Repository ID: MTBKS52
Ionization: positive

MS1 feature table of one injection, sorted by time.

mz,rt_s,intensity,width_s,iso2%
540.503,1002,4.0e1,6,-
601.505,1002,3.2e1,4,-
665.632,1002,3.1e1,4,-
549.468,1002,2.9e1,3,-
717.642,1002,2.5e1,5,-
545.441,1002,2.1e1,6,-
484.458,1002,2.0e1,14,-
616.530,1003,5.5e1,7,-
684.587,1003,4.5e1,13,-
734.661,1003,3.5e1,6,-
591.525,1003,3.4e1,4,-
671.583,1003,2.4e1,3,-
599.484,1003,2.4e1,3,-
559.456,1003,2.0e1,9,-
112.021,1003,1.2e1,4,-
649.588,1003,5.3e1,8,-
441.274,1003,3.7e1,6,-
547.459,1003,3.2e1,3,-
655.569,1003,2.9e1,5,-
541.522,1003,2.6e1,6,-
102.098,1003,2.5e1,4,-
359.222,1003,1.9e1,6,-
486.482,1003,1.3e1,8,-
614.507,1004,4.7e1,9,-
540.515,1004,4.4e1,8,-
656.557,1004,4.2e1,8,-
146.984,1004,3.9e1,50,-
679.639,1004,3.4e1,4,-
573.466,1004,3.1e1,6,-
689.618,1004,3.0e1,9,-
304.969,1004,2.4e1,6,-
478.403,1004,1.5e1,4,-
185.113,1004,1.5e1,5,-
676.621,1004,5.1e1,4,-
603.508,1004,4.5e1,5,-
524.477,1004,3.8e1,6,-
657.571,1004,2.8e1,3,-
507.424,1004,1.6e1,4,-
607.545,1005,5.7e1,8,-
538.496,1005,5.5e1,9,-
678.620,1005,5.3e1,5,-
600.498,1005,3.8e1,5,-
555.532,1005,2.0e1,5,-
715.618,1005,1.5e1,4,-
149.937,1005,1.3e1,5,-
588.500,1005,5.0e1,6,-
265.956,1005,4.7e1,4,-
619.534,1005,4.7e1,4,-
522.468,1005,4.3e1,7,-
182.189,1005,3.1e1,11,-
102.133,1005,3.0e1,19,-
533.446,1005,2.1e1,4,-
186.144,1005,1.9e1,7,-
576.507,1006,5.8e1,11,-
265.951,1006,5.1e1,7,-
651.616,1006,4.8e1,5,-
631.542,1006,4.5e1,5,-
534.470,1006,3.4e1,4,-
544.442,1006,2.4e1,9,-
492.431,1006,2.2e1,5,-
443.299,1006,1.6e1,4,-
257.127,1006,1.4e1,5,-
764.700,1006,1.4e1,4,-
621.566,1006,5.2e1,8,-
541.511,1006,1.8e1,7,-
482.434,1006,1.8e1,4,-
430.885,1006,1.7e1,5,-
537.876,1006,1.4e1,5,-
579.510,1007,4.8e1,4,-
565.504,1007,4.5e1,5,-
567.528,1007,3.9e1,9,-
129.987,1007,3.1e1,5,-
583.565,1007,2.6e1,3,-
531.441,1007,2.1e1,6,-
647.581,1007,4.4e1,3,-
700.599,1007,3.5e1,6,-
535.464,1007,2.8e1,11,-
747.649,1007,2.4e1,6,-
414.243,1008,5.2e1,4,-
674.597,1008,5.2e1,10,-
538.123,1008,4.3e1,4,-
537.478,1008,3.3e1,5,-
587.478,1008,3.1e1,4,-
558.460,1008,3.0e1,4,-
712.608,1008,2.9e1,5,-
572.463,1008,2.8e1,4,-
542.093,1008,2.4e1,4,-
775.655,1008,1.4e1,6,-
315.169,1008,9.6e0,5,-
483.443,1008,9.1e0,4,-
548.484,1008,4.6e1,4,-
716.650,1008,3.3e1,8,-
528.517,1008,2.1e1,4,-
102.092,1008,1.9e1,5,-
800.654,1008,1.4e1,5,-
562.495,1009,5.7e1,13,-
633.560,1009,5.3e1,4,-
579.516,1009,5.1e1,3,-
605.535,1009,4.6e1,3,-
588.509,1009,4.3e1,7,-
